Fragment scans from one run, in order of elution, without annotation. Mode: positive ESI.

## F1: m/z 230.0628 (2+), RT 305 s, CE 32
70.065 / 7%; 71.069 / 3%; 86.096 / 43%; 87.100 / 34%; 107.049 / 3%; 116.071 / 100%; 117.074 / 79%

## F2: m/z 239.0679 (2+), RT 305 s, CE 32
84.045 / 21%; 89.059 / 2%; 107.049 / 35%; 131.119 / 2%; 136.076 / 5%; 140.001 / 2%; 151.017 / 2%; 164.071 / 2%; 165.055 / 2%; 167.013 / 2%; 207.554 / 5%; 208.975 / 2%; 209.067 / 4%; 211.029 / 4%; 216.557 / 3%; 224.969 / 4%; 225.047 / 32%; 227.025 / 9%; 230.063 / 31%; 230.564 / 5%; 239.071 / 100%; 241.038 / 16%; 269.046 / 4%; 278.046 / 7%; 287.063 / 2%; 296.054 / 3%; 348.087 / 2%; 376.085 / 4%

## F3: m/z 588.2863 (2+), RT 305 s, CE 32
84.044 / 6%; 84.081 / 7%; 86.097 / 19%; 102.055 / 2%; 110.072 / 25%; 112.087 / 2%; 126.055 / 2%; 129.067 / 3%; 129.103 / 7%; 130.050 / 5%; 147.077 / 6%; 155.092 / 2%; 156.078 / 3%; 171.076 / 3%; 201.123 / 9%; 222.658 / 4%; 287.176 / 2%; 468.747 / 2%; 527.260 / 2%; 531.746 / 17%; 532.247 / 8%; 583.297 / 3%; 583.536 / 2%; 588.289 / 100%; 695.344 / 6%; 697.991 / 3%; 767.932 / 5%; 768.413 / 4%

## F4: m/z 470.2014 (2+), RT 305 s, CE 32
70.065 / 37%; 72.081 / 20%; 83.060 / 18%; 84.045 / 23%; 84.081 / 36%; 86.096 / 90%; 101.070 / 13%; 110.072 / 100%; 113.952 / 15%; 129.102 / 48%; 147.075 / 15%; 201.123 / 22%; 212.104 / 19%; 396.163 / 17%; 609.767 / 17%; 873.134 / 15%

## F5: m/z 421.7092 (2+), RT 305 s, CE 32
70.065 / 20%; 84.045 / 64%; 87.055 / 5%; 119.049 / 3%; 123.045 / 4%; 129.066 / 79%; 130.070 / 3%; 136.076 / 59%; 137.080 / 4%; 147.044 / 3%; 165.055 / 38%; 167.081 / 5%; 182.081 / 100%; 183.084 / 8%; 195.077 / 18%; 196.082 / 2%; 212.103 / 34%; 213.106 / 3%; 223.071 / 8%; 229.154 / 6%; 240.098 / 86%; 241.099 / 9%; 247.108 / 13%; 293.112 / 18%; 294.117 / 2%; 358.140 / 5%; 404.146 / 9%; 614.276 / 4%

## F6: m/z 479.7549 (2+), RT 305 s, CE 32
70.065 / 14%; 72.081 / 55%; 84.044 / 39%; 84.081 / 53%; 86.096 / 44%; 110.071 / 100%; 129.102 / 62%; 130.050 / 14%; 136.075 / 77%; 147.077 / 23%; 223.109 / 14%; 251.138 / 69%; 351.030 / 39%; 352.038 / 18%; 434.047 / 15%; 462.049 / 21%; 490.258 / 13%

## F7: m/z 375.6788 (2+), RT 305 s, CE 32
53.805 / 12%; 70.065 / 24%; 84.044 / 23%; 84.081 / 11%; 86.097 / 53%; 100.933 / 11%; 109.121 / 9%; 110.072 / 14%; 129.066 / 11%; 129.104 / 18%; 136.077 / 30%; 181.061 / 13%; 198.114 / 21%; 199.118 / 21%; 201.126 / 14%; 319.137 / 19%; 357.178 / 50%; 358.168 / 19%; 375.682 / 100%; 491.823 / 11%

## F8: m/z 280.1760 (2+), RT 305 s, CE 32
72.081 / 44%; 84.081 / 26%; 86.097 / 26%; 90.055 / 60%; 104.107 / 15%; 120.081 / 19%; 129.102 / 22%; 150.028 / 10%; 183.149 / 20%; 191.150 / 9%; 206.155 / 44%; 208.886 / 11%; 212.651 / 17%; 221.020 / 38%; 240.135 / 21%; 248.906 / 15%; 283.030 / 15%; 299.061 / 100%; 335.210 / 13%; 353.218 / 20%; 424.290 / 12%; 452.290 / 15%

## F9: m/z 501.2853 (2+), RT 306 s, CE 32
70.065 / 79%; 72.081 / 45%; 84.045 / 74%; 84.081 / 67%; 86.097 / 100%; 101.071 / 23%; 102.055 / 36%; 110.071 / 94%; 116.071 / 100%; 117.074 / 23%; 129.065 / 14%; 129.102 / 80%; 130.050 / 36%; 136.075 / 32%; 140.070 / 18%; 147.076 / 47%; 185.090 / 14%; 185.164 / 17%; 273.118 / 38%; 302.781 / 15%; 319.145 / 15%; 443.234 / 16%; 533.273 / 14%; 618.298 / 15%; 705.916 / 14%; 834.192 / 16%; 885.452 / 25%; 957.593 / 14%

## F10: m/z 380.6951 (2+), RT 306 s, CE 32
70.065 / 9%; 72.081 / 15%; 84.081 / 35%; 86.097 / 72%; 88.039 / 20%; 110.071 / 62%; 129.103 / 37%; 130.087 / 13%; 141.103 / 12%; 147.113 / 10%; 156.103 / 10%; 157.136 / 7%; 159.077 / 14%; 181.010 / 8%; 183.115 / 10%; 187.074 / 10%; 199.022 / 26%; 201.124 / 100%; 205.048 / 17%; 229.118 / 10%; 248.157 / 9%; 266.163 / 9%; 307.686 / 11%; 364.229 / 8%; 399.743 / 11%; 448.252 / 12%; 457.261 / 60%; 457.766 / 11%

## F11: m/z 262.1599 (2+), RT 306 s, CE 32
84.081 / 100%; 85.084 / 5%; 128.071 / 9%; 157.099 / 7%; 165.611 / 4%; 174.619 / 7%; 189.630 / 19%; 190.128 / 9%; 198.636 / 39%; 199.129 / 27%; 199.631 / 6%; 207.148 / 6%; 207.641 / 66%; 208.143 / 14%; 212.634 / 16%; 213.135 / 5%; 221.147 / 5%; 221.639 / 44%; 222.140 / 12%; 230.154 / 15%; 230.645 / 51%; 231.145 / 13%; 253.156 / 7%; 313.189 / 8%; 330.223 / 5%; 331.203 / 12%; 376.224 / 11%; 394.231 / 7%

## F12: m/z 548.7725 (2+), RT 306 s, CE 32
84.044 / 26%; 84.081 / 17%; 86.096 / 27%; 88.039 / 9%; 101.071 / 10%; 102.055 / 8%; 110.072 / 64%; 127.087 / 17%; 129.103 / 18%; 130.050 / 9%; 136.076 / 9%; 141.101 / 17%; 147.076 / 12%; 156.077 / 40%; 169.097 / 22%; 186.124 / 100%; 187.106 / 23%; 214.119 / 31%; 442.221 / 13%; 532.276 / 14%; 540.260 / 11%; 548.772 / 100%; 669.335 / 26%; 714.366 / 10%; 784.355 / 16%; 785.363 / 8%; 883.431 / 29%; 884.422 / 10%

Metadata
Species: Homo sapiens
Instrument: Thermo Q Exactive HF-X Orbitrap
Material: seminal plasma
Clinical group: normal semen quality
Birth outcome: Live birth
Sample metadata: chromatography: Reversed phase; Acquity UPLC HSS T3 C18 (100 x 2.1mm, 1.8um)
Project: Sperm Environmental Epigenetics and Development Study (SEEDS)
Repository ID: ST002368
